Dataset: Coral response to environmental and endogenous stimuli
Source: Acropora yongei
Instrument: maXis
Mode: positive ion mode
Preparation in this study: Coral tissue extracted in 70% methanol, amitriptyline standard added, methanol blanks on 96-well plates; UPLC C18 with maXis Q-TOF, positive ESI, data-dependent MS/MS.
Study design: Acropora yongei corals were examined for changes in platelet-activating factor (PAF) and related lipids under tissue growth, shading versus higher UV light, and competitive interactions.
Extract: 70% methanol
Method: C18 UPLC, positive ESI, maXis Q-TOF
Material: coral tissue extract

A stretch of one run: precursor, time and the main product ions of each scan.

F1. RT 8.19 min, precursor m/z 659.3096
656.297=52% | 559.253=31% | 544.791=49% | 514.849=64% | 510.774=44% | 501.801=39% | 478.834=38% | 461.269=28% | 455.941=45% | 447.823=49% | 405.298=55% | 399.207=48% | 392.863=48% | 367.213=58% | 325.124=37% | 300.162=56% | 294.937=37% | 271.130=57% | 242.938=66% | 226.956=100% | 220.928=38% | 216.926=55% | 175.031=71% | 119.090=62%

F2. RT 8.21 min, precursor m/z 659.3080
657.423=83% | 643.289=64% | 641.815=49% | 640.304=54% | 627.896=64% | 612.305=56% | 521.743=88% | 498.799=64% | 481.772=56% | 462.855=81% | 460.875=85% | 456.297=68% | 431.324=39% | 400.213=80% | 358.878=61% | 332.924=37% | 321.902=53% | 317.901=69% | 295.142=88% | 277.097=71% | 273.109=66% | 263.115=80% | 249.225=71% | 246.078=93% | 226.958=100% | 186.046=75% | 149.092=97%

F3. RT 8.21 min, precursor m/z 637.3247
635.368=14% | 583.291=14% | 583.244=16% | 582.247=39% | 581.240=100% | 525.186=44% | 505.390=13% | 495.161=17% | 481.274=15% | 469.136=22% | 430.911=13% | 412.250=14% | 408.276=12% | 403.145=16% | 399.186=13% | 393.085=13% | 371.166=13% | 351.220=15% | 337.161=13% | 281.170=14% | 265.143=11% | 252.099=12% | 251.122=14% | 242.975=11% | 226.949=29% | 151.072=18% | 150.105=11% | 90.976=15%

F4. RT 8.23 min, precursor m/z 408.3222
273.140=13% | 266.189=33% | 252.175=16% | 251.185=53% | 250.213=14% | 250.179=100% | 225.914=14% | 221.171=50% | 220.163=15% | 206.150=48% | 206.113=16% | 203.053=14% | 192.136=38% | 179.122=15% | 178.122=74% | 165.112=21% | 164.108=34% | 150.091=19% | 139.987=19% | 139.073=15% | 136.073=17% | 136.015=17% | 123.067=16% | 122.056=18% | 109.050=18% | 108.042=42% | 94.027=15% | 93.071=17%

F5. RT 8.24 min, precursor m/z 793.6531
453.158=16% | 432.206=18% | 408.313=35% | 407.320=14% | 406.288=14% | 405.330=18% | 362.298=21% | 267.178=25% | 266.174=20% | 252.185=13% | 251.179=24% | 250.178=76% | 249.191=14% | 226.947=14% | 223.190=12% | 222.179=20% | 221.175=100% | 220.165=13% | 209.110=13% | 206.145=22% | 205.143=12% | 203.102=13% | 194.049=12% | 182.083=13% | 164.101=14% | 153.825=17% | 136.071=14% | 109.043=14%

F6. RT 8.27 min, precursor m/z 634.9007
604.831=17% | 582.266=11% | 511.806=12% | 478.866=12% | 452.816=12% | 435.839=15% | 434.839=14% | 430.884=12% | 425.215=12% | 415.930=12% | 393.077=15% | 391.205=12% | 381.220=17% | 379.318=17% | 361.191=11% | 347.929=11% | 342.110=19% | 341.055=23% | 330.909=17% | 294.169=19% | 288.926=12% | 263.171=12% | 234.090=11% | 226.952=100% | 221.171=17% | 210.890=18% | 158.970=17% | 107.970=16%

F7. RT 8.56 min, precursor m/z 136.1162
136.112=54% | 134.098=9% | 130.041=5% | 123.087=7% | 122.092=27% | 121.089=100% | 120.081=25% | 118.064=7% | 117.064=7% | 107.076=8% | 107.062=6% | 106.065=8% | 94.060=6% | 93.078=12% | 93.055=7%

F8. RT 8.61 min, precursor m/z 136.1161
136.113=21% | 134.096=30% | 123.054=5% | 122.111=10% | 122.091=21% | 121.953=8% | 121.088=100% | 120.084=47% | 119.058=9% | 115.051=9% | 107.074=24% | 106.067=53% | 105.061=14% | 103.043=9% | 93.053=12%

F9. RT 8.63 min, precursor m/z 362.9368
361.255=81% | 358.175=39% | 347.168=81% | 323.928=65% | 300.877=70% | 239.086=46% | 228.955=91% | 226.957=69% | 163.055=70% | 158.963=100%

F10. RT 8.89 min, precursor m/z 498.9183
497.282=17% | 480.809=12% | 441.219=20% | 403.833=15% | 399.207=13% | 387.250=15% | 385.236=11% | 369.138=13% | 358.163=17% | 352.868=15% | 333.205=13% | 322.857=20% | 320.291=9% | 294.172=15% | 273.153=22% | 261.028=26% | 251.083=16% | 227.961=36% | 226.956=39% | 223.105=14% | 216.923=14% | 184.971=20% | 181.091=15% | 158.964=100% | 155.106=20% | 140.072=25% | 139.068=20% | 90.977=10%

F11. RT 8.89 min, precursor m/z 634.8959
630.089=9% | 593.081=15% | 539.500=9% | 532.818=11% | 522.891=10% | 484.867=13% | 483.050=10% | 472.943=12% | 452.968=12% | 432.914=12% | 430.916=12% | 420.932=20% | 411.185=13% | 409.303=18% | 382.308=14% | 367.004=11% | 362.933=54% | 323.222=13% | 311.188=14% | 294.936=19% | 282.986=16% | 257.110=15% | 243.935=12% | 227.952=16% | 226.954=100% | 200.957=16% | 181.083=16% | 158.968=21%

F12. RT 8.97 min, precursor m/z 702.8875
692.744=13% | 690.138=13% | 666.796=13% | 567.819=12% | 560.850=17% | 531.481=19% | 499.151=12% | 498.836=15% | 470.094=14% | 440.913=12% | 426.223=14% | 424.906=12% | 413.140=12% | 400.218=26% | 381.316=17% | 377.087=13% | 362.922=26% | 362.882=14% | 362.855=13% | 360.222=13% | 347.285=12% | 347.178=14% | 320.237=14% | 294.936=26% | 276.935=16% | 226.952=100% | 223.098=19% | 196.103=19%

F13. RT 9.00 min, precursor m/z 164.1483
155.086=4% | 150.120=11% | 149.118=26% | 148.113=9% | 147.087=11% | 136.101=9% | 135.130=11% | 135.104=100% | 134.096=51% | 122.096=13% | 120.081=27% | 119.071=9% | 107.047=10% | 91.052=9%

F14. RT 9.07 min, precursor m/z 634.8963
633.152=39% | 632.333=15% | 624.819=11% | 564.348=11% | 555.354=17% | 550.361=23% | 545.567=14% | 522.240=13% | 500.861=14% | 473.232=16% | 430.921=18% | 428.837=13% | 389.870=16% | 378.914=12% | 364.891=15% | 353.189=17% | 347.290=14% | 336.267=16% | 335.148=14% | 333.192=18% | 325.153=11% | 310.936=15% | 294.934=21% | 248.124=14% | 235.160=13% | 227.943=13% | 226.951=100% | 158.964=29%

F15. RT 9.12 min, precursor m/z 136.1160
134.097=47% | 123.061=7% | 122.091=8% | 121.088=100% | 120.080=47% | 117.064=8% | 115.053=10% | 108.077=8% | 107.069=10% | 106.064=46% | 105.071=8% | 105.057=8% | 96.082=8% | 95.092=9% | 91.041=7%

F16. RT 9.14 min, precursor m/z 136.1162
134.097=25% | 133.086=5% | 122.090=19% | 122.058=6% | 121.087=100% | 120.082=57% | 119.066=5% | 118.065=14% | 109.912=7% | 108.077=6% | 107.068=8% | 106.064=16% | 104.050=5% | 93.070=6%

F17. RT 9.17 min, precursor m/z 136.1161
136.113=73% | 134.097=20% | 122.096=16% | 121.088=100% | 121.057=8% | 120.080=46% | 119.071=4% | 118.064=12% | 107.067=9% | 106.065=25% | 105.051=9% | 104.052=10% | 95.078=6% | 94.079=8% | 94.063=10% | 93.070=7% | 93.051=9% | 91.056=10%

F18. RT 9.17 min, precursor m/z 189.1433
189.140=22% | 174.113=34% | 173.107=23% | 160.111=22% | 159.087=16% | 149.146=7% | 149.118=41% | 148.107=21% | 146.097=24% | 135.098=20% | 134.096=100% | 120.978=20% | 120.080=18% | 119.066=8% | 118.065=18%

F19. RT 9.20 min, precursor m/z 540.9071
539.343=10% | 538.581=11% | 407.858=8% | 391.203=14% | 378.906=9% | 346.304=10% | 341.098=15% | 298.925=8% | 282.892=12% | 270.979=11% | 266.965=9% | 265.964=5% | 256.141=12% | 226.952=20% | 201.955=19% | 200.952=100% | 191.986=4% | 137.062=12%

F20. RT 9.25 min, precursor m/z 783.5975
415.270=4% | 414.270=19% | 413.266=53% | 395.304=5% | 394.300=22% | 393.358=4% | 393.297=100% | 378.916=2% | 227.949=2% | 226.959=3%

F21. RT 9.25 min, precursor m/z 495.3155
492.354=21% | 480.307=25% | 469.969=42% | 437.010=33% | 427.309=21% | 424.336=11% | 419.182=30% | 408.264=35% | 407.227=34% | 393.300=26% | 393.107=20% | 329.889=16% | 275.922=11% | 275.159=30% | 275.100=33% | 227.211=10% | 226.949=50% | 220.934=45% | 219.177=26% | 209.113=39% | 209.075=25% | 158.965=100% | 151.111=32% | 143.013=15% | 90.976=31%

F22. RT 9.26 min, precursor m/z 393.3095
375.254=11% | 350.014=6% | 335.261=11% | 331.272=13% | 277.996=12% | 275.166=11% | 247.877=14% | 157.994=10% | 154.010=16% | 150.030=24% | 149.023=100%

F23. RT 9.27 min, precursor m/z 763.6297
677.865=7% | 661.831=7% | 656.109=10% | 624.944=7% | 612.878=7% | 495.282=10% | 490.890=9% | 472.897=9% | 467.983=8% | 430.917=7% | 424.900=7% | 409.311=7% | 397.285=9% | 396.295=8% | 395.296=14% | 394.905=7% | 394.711=9% | 394.298=18% | 393.297=100% | 393.226=7% | 391.349=8% | 391.274=8% | 354.891=8% | 352.905=10% | 284.911=7% | 242.926=8% | 226.952=20% | 184.075=9%

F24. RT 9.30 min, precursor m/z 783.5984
781.188=12% | 667.498=14% | 592.837=14% | 534.830=15% | 514.707=13% | 447.922=13% | 447.375=15% | 446.900=13% | 430.898=12% | 417.345=15% | 415.298=14% | 415.266=13% | 414.260=46% | 413.264=90% | 396.309=16% | 394.297=27% | 393.295=100% | 391.279=26% | 378.911=15% | 362.943=19% | 311.015=21% | 307.945=12% | 306.888=18% | 276.931=19% | 226.952=33% | 205.165=20% | 194.115=23% | 184.068=13%

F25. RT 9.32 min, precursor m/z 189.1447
174.106=34% | 173.105=14% | 160.120=11% | 150.122=13% | 149.117=48% | 146.082=17% | 134.094=100% | 132.066=12% | 121.092=10% | 120.080=14%

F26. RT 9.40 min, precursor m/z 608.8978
604.872=12% | 575.154=14% | 573.823=20% | 541.279=14% | 519.863=19% | 488.849=12% | 473.210=15% | 447.191=14% | 446.799=17% | 434.285=18% | 425.857=11% | 407.367=13% | 371.193=17% | 365.148=12% | 339.163=13% | 337.413=14% | 336.927=35% | 270.971=16% | 230.991=11% | 226.951=22% | 200.951=100% | 197.972=20% | 192.011=16% | 172.117=17% | 158.961=24% | 135.002=20% | 129.984=12% | 123.115=13%

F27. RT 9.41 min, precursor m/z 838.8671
662.946=13% | 634.851=16% | 633.839=19% | 615.777=16% | 593.817=17% | 569.816=16% | 568.866=13% | 566.827=13% | 522.799=14% | 500.891=13% | 498.903=13% | 496.832=13% | 470.331=14% | 465.226=16% | 431.914=25% | 430.913=100% | 377.172=17% | 363.935=15% | 362.932=91% | 349.276=15% | 329.260=23% | 327.007=13% | 294.926=12% | 241.083=21% | 228.941=12% | 226.950=52% | 201.960=15% | 158.964=16%

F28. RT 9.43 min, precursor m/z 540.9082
538.589=15% | 516.004=16% | 498.848=13% | 471.311=19% | 425.885=12% | 421.833=15% | 387.178=15% | 382.890=13% | 381.299=14% | 378.812=13% | 372.114=16% | 344.971=12% | 339.159=15% | 312.878=16% | 296.216=16% | 284.903=16% | 259.169=15% | 237.113=11% | 226.952=17% | 223.050=17% | 201.948=12% | 200.951=100% | 193.091=13% | 177.090=21% | 174.954=17% | 158.966=13% | 134.998=32% | 129.988=16%

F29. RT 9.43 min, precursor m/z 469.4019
467.310=100% | 463.026=59% | 376.225=56% | 371.220=56% | 360.168=79% | 318.781=54% | 281.160=62% | 270.311=63% | 265.957=52% | 262.863=65% | 257.269=78% | 231.220=63% | 228.165=57% | 226.943=71% | 217.084=70% | 153.090=62% | 121.059=32% | 116.047=86%

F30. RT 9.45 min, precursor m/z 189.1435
175.128=15% | 174.125=15% | 160.110=11% | 159.094=13% | 150.115=16% | 149.118=55% | 136.875=11% | 136.110=21% | 135.102=11% | 134.096=100% | 118.966=15% | 100.955=7%
